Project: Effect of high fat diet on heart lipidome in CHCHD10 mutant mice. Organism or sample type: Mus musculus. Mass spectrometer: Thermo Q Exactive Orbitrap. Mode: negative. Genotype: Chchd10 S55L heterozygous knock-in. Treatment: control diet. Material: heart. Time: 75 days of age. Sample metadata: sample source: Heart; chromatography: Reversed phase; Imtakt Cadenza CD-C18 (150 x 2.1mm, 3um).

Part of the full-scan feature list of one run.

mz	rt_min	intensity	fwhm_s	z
968.5115	15.21	5.7e4	8	-
795.5185	15.23	4.0e5	13	1
249.9780	15.23	2.2e5	13	-
235.9259	15.23	1.4e5	11	-
821.4704	15.23	1.2e5	9	1
872.4685	15.23	8.2e4	6	1
1398.8100	15.23	4.5e4	5	-
804.4801	15.25	3.6e5	10	1
893.5598	15.25	9.9e4	15	-
834.5651	15.25	7.1e4	15	1
794.4518	15.25	5.5e4	7	-
866.4517	15.25	5.4e4	7	-
799.4893	15.25	5.0e4	6	-
968.5635	15.25	4.7e4	7	-
902.5109	15.25	4.6e4	8	1
979.5245	15.27	1.7e5	22	-
744.4970	15.27	6.1e4	10	-
1092.4915	15.27	5.9e4	22	-
1046.4958	15.27	5.1e4	7	-
901.5791	15.29	2.3e5	15	-
1013.4941	15.29	1.1e5	23	-
1569.0712	15.29	1.0e5	12	-
953.5109	15.29	4.5e4	7	-
854.5906	15.31	5.4e4	8	-
926.5936	15.31	4.8e4	11	-
1085.4746	15.31	4.6e4	6	-
784.5137	15.33	5.6e5	16	1
766.5370	15.33	4.1e5	13	1
878.5302	15.33	2.7e5	17	1
797.5335	15.33	2.1e5	12	-
974.4905	15.33	1.4e5	16	1
980.5247	15.33	1.1e5	22	-
1518.0521	15.33	1.1e5	9	1
1025.5100	15.33	9.1e4	21	1
1017.4878	15.33	7.1e4	14	1
946.5195	15.33	6.8e4	10	-
1081.4815	15.33	5.4e4	10	-
823.5503	15.35	4.9e5	10	-
900.5763	15.35	3.8e5	15	-
978.5081	15.35	1.4e5	15	-
1568.0686	15.35	1.1e5	13	-
650.9490	15.35	7.7e4	28	-
473.2822	15.35	5.4e4	12	-
911.5358	15.37	5.0e5	17	1
818.5320	15.37	4.4e5	19	1
956.5180	15.37	3.8e5	17	1
910.5198	15.37	3.6e5	12	-
820.5121	15.37	3.4e5	16	-
206.6424	15.37	1.9e5	13	2
828.4812	15.37	1.8e5	12	-
858.5653	15.37	1.5e5	13	-
1030.5236	15.37	1.5e5	21	1
886.5175	15.37	1.2e5	13	1
967.6396	15.37	1.0e5	15	-
942.5394	15.37	6.3e4	9	-
294.1788	15.37	5.6e4	30	-
1014.4977	15.39	1.0e5	10	1
870.5856	15.39	9.5e4	12	-
206.8930	15.39	8.8e4	14	-
1599.0936	15.39	7.3e4	10	-
206.5200	15.39	5.9e4	9	-
1598.0840	15.39	4.5e4	15	-
973.5034	15.41	6.1e4	9	-
898.5562	15.43	1.4e5	15	-
790.5401	15.43	1.2e5	10	1
1582.1055	15.43	1.0e5	10	1
236.1050	15.43	9.5e4	71	-
929.5298	15.43	7.6e4	20	-
959.5257	15.43	7.2e4	8	-
846.5606	15.43	6.3e4	12	-
971.4935	15.43	6.1e4	21	-
1041.4931	15.43	5.6e4	21	1
927.5217	15.44	2.6e5	19	-
927.5966	15.44	7.0e4	21	-
969.4924	15.44	6.6e4	6	-
740.5199	15.44	6.4e4	23	-
981.5267	15.44	6.3e4	20	-
817.5357	15.46	5.5e5	21	-
760.4920	15.46	4.3e5	14	1
1024.5045	15.46	1.3e5	23	-
812.5478	15.48	2.9e5	10	1
1527.0634	15.48	2.7e5	9	1
952.5063	15.48	8.0e4	15	-
1575.0711	15.48	7.1e4	10	1
1032.5357	15.48	7.1e4	19	-
989.4908	15.48	5.7e4	3	-
759.5663	15.48	4.6e4	14	-
868.5310	15.50	3.9e5	13	1
926.5913	15.50	1.4e5	13	-
836.5228	15.50	1.3e5	8	1
1595.0494	15.50	8.8e4	3	1
936.5206	15.50	8.6e4	21	1
1501.0481	15.50	7.1e4	12	1
686.4768	15.52	3.3e5	13	1
881.4780	15.52	2.6e5	9	-
875.4595	15.52	1.2e5	9	1
803.4611	15.52	1.1e5	12	-
1047.5113	15.52	5.9e4	22	-
879.5833	15.52	4.7e4	13	-
754.4640	15.52	4.3e4	3	-
909.5503	15.54	3.7e5	12	1
830.4806	15.54	3.2e5	9	1
1492.0110	15.54	1.0e5	7	1
949.4658	15.54	6.8e4	7	1
843.4782	15.54	6.4e4	7	-
943.4468	15.54	5.3e4	8	-
897.4533	15.54	4.5e4	8	-
996.5123	15.54	4.2e4	15	-
1165.6898	15.56	1.6e5	15	1
844.4210	15.56	8.1e4	9	1
886.4322	15.56	6.4e4	12	1
786.4713	15.56	4.5e4	12	-
780.5510	15.56	4.3e4	7	-
393.1713	15.56	4.2e4	4	-
718.4819	15.58	3.9e5	12	1
953.5396	15.58	3.0e5	11	1
792.5187	15.58	2.2e5	15	-
1068.6697	15.58	1.2e5	12	1
970.5265	15.58	1.2e5	11	-
882.4809	15.58	1.0e5	9	1
1021.5262	15.58	8.5e4	9	-
719.4621	15.58	6.8e4	8	1
898.4660	15.58	6.6e4	7	-
848.5379	15.58	6.5e4	14	-
944.5112	15.58	6.4e4	16	1
831.5464	15.58	6.1e4	11	-
865.4580	15.58	4.3e4	19	-
794.5252	15.58	4.1e4	12	-
1263.7177	15.60	1.3e5	11	-
922.4805	15.60	4.1e4	20	-
232.9311	15.62	4.4e4	15	-
939.5251	15.64	2.1e5	12	1
856.4978	15.64	1.3e5	12	-
793.5225	15.64	1.1e5	14	-
1007.5087	15.64	7.5e4	8	1
832.5511	15.64	7.3e4	11	1
969.5656	15.64	4.7e4	11	-
930.4998	15.64	4.5e4	16	-
299.9186	15.64	4.2e4	12	-
839.5040	15.66	3.2e5	11	1
1264.7192	15.66	1.3e5	16	1
838.5609	15.68	1.9e5	15	1
907.4932	15.68	9.3e4	13	-
748.4923	15.68	8.5e4	8	-
939.9938	15.68	6.7e4	11	-
1315.7108	15.68	5.3e4	13	1
1247.7220	15.70	1.8e5	12	1
880.5106	15.70	9.4e4	9	1
860.5799	15.70	8.0e4	12	1
602.4826	15.70	7.1e4	12	1
931.4963	15.70	7.0e4	16	2
848.4669	15.70	6.7e4	9	-
633.8850	15.70	4.7e4	11	-
842.4507	15.70	4.5e4	9	-
780.4799	15.72	3.4e5	11	1
797.4711	15.72	1.4e5	9	1
860.4978	15.72	1.1e5	13	1
248.9216	15.72	8.6e4	24	-
910.4383	15.72	6.4e4	7	1
906.4859	15.72	4.3e4	8	-
897.5502	15.74	4.8e5	13	1
821.5286	15.74	2.6e5	13	1
843.5109	15.74	2.6e5	12	1
847.4853	15.74	2.4e5	13	1
899.4870	15.74	1.2e5	10	1
820.4676	15.74	9.1e4	10	1
915.4689	15.74	8.3e4	15	1
960.4533	15.74	6.4e4	6	1
1531.0747	15.74	6.4e4	9	1
265.1475	15.74	6.3e4	8	-
242.1758	15.74	5.6e4	10	-
966.4634	15.74	5.0e4	12	-
908.4972	15.74	4.9e4	9	-
742.5412	15.74	4.7e4	12	-
851.5188	15.74	4.5e4	12	-
952.5014	15.74	4.4e4	12	-
833.4840	15.74	4.1e4	9	1
837.4940	15.76	1.6e5	13	-
825.5048	15.76	1.0e5	10	-
1517.0547	15.76	9.5e4	8	1
892.4667	15.76	8.1e4	14	1
721.5047	15.76	5.9e4	3	-
602.8917	15.76	5.6e4	16	-
852.5161	15.76	5.3e4	21	-
873.4994	15.76	5.3e4	15	-
838.5190	15.77	2.5e5	13	-
791.4970	15.77	1.1e5	12	-
1508.0908	15.77	9.0e4	10	1
950.5842	15.77	7.4e4	12	1
911.4976	15.77	6.4e4	13	-
1546.0715	15.77	5.1e4	8	-
855.4671	15.77	5.0e4	9	-
207.1386	15.77	4.3e4	5	-
784.5483	15.77	4.3e4	9	-
744.4981	15.79	3.6e5	13	-
898.4860	15.79	2.1e5	10	-
1529.0824	15.79	9.8e4	10	1
811.4989	15.79	8.2e4	13	-
1539.0396	15.79	7.9e4	8	1
1535.1051	15.79	7.4e4	14	1
846.4712	15.79	6.5e4	16	-
1556.0941	15.79	6.5e4	7	-
312.1718	15.79	6.2e4	20	-
872.4520	15.79	5.6e4	9	-
831.5708	15.79	5.1e4	5	-
725.4768	15.79	4.7e4	7	-
1550.0629	15.79	4.7e4	8	-
970.5768	15.81	7.6e4	10	1
903.4927	15.81	7.3e4	9	1
666.5085	15.81	5.0e4	7	-
1552.0536	15.81	4.1e4	12	-
841.5217	15.83	5.9e5	12	-
858.5120	15.83	2.3e5	12	-
909.5115	15.83	1.3e5	15	-
914.4591	15.83	7.2e4	12	-
473.2821	15.83	6.8e4	9	-
977.4951	15.83	5.5e4	10	-
1065.9939	15.83	5.2e4	29	-
766.5042	15.83	4.7e4	14	-
362.8751	15.83	4.5e4	20	-
1289.7330	15.85	1.0e5	9	1
873.4579	15.85	7.6e4	9	-
795.5582	15.85	6.7e4	7	-
1585.1165	15.85	6.5e4	8	1
926.4989	15.85	6.3e4	9	-
773.4747	15.85	5.9e4	7	-
768.5400	15.85	4.9e4	6	-
806.5354	15.85	4.2e4	6	-
893.5663	15.87	4.0e5	10	-
1012.5508	15.87	1.9e5	9	1
961.5504	15.87	1.5e5	9	-
960.5355	15.87	8.1e4	10	-
820.5493	15.87	5.8e4	7	-
928.5435	15.87	5.2e4	8	1
880.5893	15.87	4.5e4	8	-
870.5618	15.89	2.7e5	14	1
866.5478	15.89	2.2e5	14	-
1006.5338	15.89	9.1e4	9	1
810.5663	15.89	6.2e4	10	-
1074.5217	15.89	4.4e4	8	-
805.5346	15.89	4.2e4	8	-
788.5475	15.91	5.2e5	10	1
804.4804	15.91	1.1e5	9	1
778.5691	15.91	9.9e4	8	-
1273.7391	15.91	9.0e4	7	1
952.5267	15.91	6.3e4	6	-
608.2460	15.91	5.0e4	8	-
936.5389	15.93	2.5e5	22	1
1579.0912	15.93	9.5e4	13	-
1581.0948	15.93	8.7e4	9	1
797.5334	15.93	7.2e4	12	-
1570.0780	15.93	4.8e4	14	-
271.2277	15.93	4.2e4	6	-
908.5187	15.95	1.8e5	21	-
1002.5071	15.95	1.7e5	15	1
1048.5049	15.95	1.1e5	5	-
811.5332	15.95	1.1e5	9	-
1054.5228	15.95	8.6e4	8	-
904.5428	15.95	8.4e4	6	-
1056.5402	15.95	7.5e4	9	-
1594.0881	15.95	7.0e4	9	-
804.5182	15.95	5.3e4	5	-
986.5352	15.97	5.3e5	21	1
748.5241	15.97	2.7e5	12	-
1559.1018	15.97	1.3e5	12	1
796.5149	15.97	1.3e5	12	-
1041.4888	15.97	9.1e4	5	-
1566.9644	15.97	9.0e4	69	-
695.9952	15.97	8.9e4	31	-
1066.4805	15.97	6.5e4	6	-
980.5169	15.99	3.6e5	15	1
934.5232	15.99	3.5e5	20	-
991.6392	15.99	1.2e5	14	1
1580.0949	15.99	8.7e4	9	-
850.4756	16.01	5.9e5	13	1
850.6288	16.01	3.1e5	13	-
212.6426	16.01	2.7e5	14	-
850.6698	16.01	2.0e5	13	-
850.4511	16.01	1.9e5	13	-
998.4907	16.01	1.3e5	16	1
748.5686	16.01	9.4e4	13	-
902.5303	16.03	2.9e5	15	1
212.5197	16.03	9.0e4	9	-
760.4923	16.05	1.2e5	7	-
1568.0663	16.05	1.1e5	10	1
720.4969	16.05	8.7e4	6	-
309.1706	16.05	6.9e4	19	-
814.5609	16.06	5.6e5	17	-
935.5354	16.06	4.1e5	23	-
964.5411	16.06	1.3e5	16	1
233.1542	16.06	1.2e5	17	-
1433.0608	16.06	1.2e5	6	1
212.8936	16.06	1.1e5	15	-
849.8985	16.06	1.1e5	6	-
834.5656	16.06	9.9e4	17	1
1037.4948	16.06	8.8e4	13	-
212.7681	16.06	5.2e4	15	-
1482.0960	16.08	1.0e5	8	1
839.4655	16.08	6.7e4	6	-
812.5234	16.10	3.5e5	23	1
825.5232	16.10	1.6e5	7	-
733.5033	16.10	1.5e5	18	1
873.5497	16.10	1.5e5	9	1
870.5043	16.10	6.0e4	10	-
961.5495	16.12	1.2e5	16	-
1544.0687	16.14	2.0e5	13	1
1055.5371	16.14	1.2e5	20	-
1572.1129	16.14	9.3e4	9	-
897.5494	16.14	8.4e4	8	-
952.2353	16.14	7.5e4	6	-
1049.5084	16.14	6.6e4	9	-
242.1760	16.14	6.4e4	17	-
799.5497	16.16	5.1e5	14	-
927.5221	16.16	2.2e5	10	-
894.5744	16.16	1.8e5	15	-
1571.0867	16.16	1.6e5	6	-
645.4502	16.16	1.1e5	22	-
1003.5237	16.16	1.1e5	7	-
944.5132	16.16	7.5e4	10	-
340.2028	16.16	6.5e4	12	-
1045.5239	16.18	1.3e5	9	1
831.4991	16.18	9.0e4	13	-
895.5537	16.18	8.2e4	13	-
1480.0526	16.18	8.0e4	7	-
868.4648	16.18	7.9e4	9	-
1006.5339	16.18	7.4e4	14	-
945.5666	16.20	4.4e5	13	1
695.4632	16.20	1.7e5	13	1
994.5264	16.20	1.6e5	10	1
1570.0836	16.20	1.0e5	8	-
1039.5066	16.20	9.9e4	7	1
993.5102	16.20	8.9e4	8	-
960.5372	16.20	8.3e4	10	-
1065.9946	16.20	6.7e4	8	-
299.2588	16.20	4.9e4	10	-
898.4835	16.20	4.8e4	9	-
1107.4887	16.20	4.5e4	7	-
1012.5501	16.22	1.4e5	13	1
797.5350	16.22	1.1e5	12	-
1478.0232	16.22	7.8e4	7	1
1510.0269	16.22	7.1e4	6	-
822.4710	16.22	6.9e4	10	-
231.0869	16.22	5.4e4	21	-
891.4722	16.22	5.2e4	8	-
836.4827	16.22	5.0e4	7	-
1004.5245	16.22	4.7e4	12	-
1166.9912	16.22	4.7e4	5	-
323.0130	16.22	4.5e4	3	-
227.3903	16.22	4.1e4	6	-
823.4864	16.24	2.1e5	12	1
874.4830	16.24	1.7e5	10	1
1207.7594	16.24	1.5e5	10	1
830.4973	16.24	1.4e5	16	-
970.5245	16.24	1.3e5	12	1
801.5041	16.24	9.9e4	8	-
844.5502	16.24	9.4e4	10	-
845.5549	16.24	8.5e4	6	-
1576.0743	16.24	7.8e4	12	1
914.5745	16.24	6.8e4	10	-
379.2682	16.24	6.8e4	10	-
724.4923	16.24	6.5e4	9	-
976.5052	16.24	5.2e4	6	-
953.5371	16.26	3.1e5	13	1
694.4818	16.26	1.7e5	10	-
906.4874	16.26	1.1e5	9	1
690.0044	16.26	7.6e4	28	-
1021.5238	16.26	6.9e4	8	1
1566.9632	16.26	6.8e4	14	-
847.4874	16.26	6.0e4	8	-
900.4711	16.26	5.9e4	7	1
922.5670	16.26	4.3e4	12	-
838.5011	16.28	5.7e5	9	1
855.4914	16.28	1.8e5	9	-
833.5110	16.28	9.4e4	9	-
822.5669	16.28	8.8e4	12	-
796.4672	16.28	6.4e4	8	-
962.5436	16.28	4.7e4	8	-
789.5264	16.30	3.3e5	13	-
894.5493	16.30	1.0e5	8	-
780.4799	16.30	1.0e5	10	-
1273.7375	16.30	6.7e4	8	-
928.6070	16.30	6.0e4	5	-
547.5067	16.30	5.5e4	12	-
797.4702	16.30	5.3e4	9	-
689.0051	16.30	4.6e4	7	-
836.5807	16.32	1.4e5	9	1
650.9490	16.32	8.4e4	16	-
1589.1186	16.32	8.1e4	7	-
221.1542	16.32	7.9e4	46	-
785.5169	16.32	7.3e4	16	-
942.4703	16.32	5.6e4	7	-
969.5100	16.32	5.4e4	14	-
760.5206	16.32	5.1e4	15	-
967.5068	16.32	4.6e4	9	-
362.8750	16.32	4.2e4	14	-
818.5168	16.34	3.1e5	9	1
1473.0807	16.34	1.5e5	8	1
1453.0930	16.34	1.4e5	8	-
525.4633	16.34	7.5e4	10	-
849.5360	16.34	6.4e4	7	-
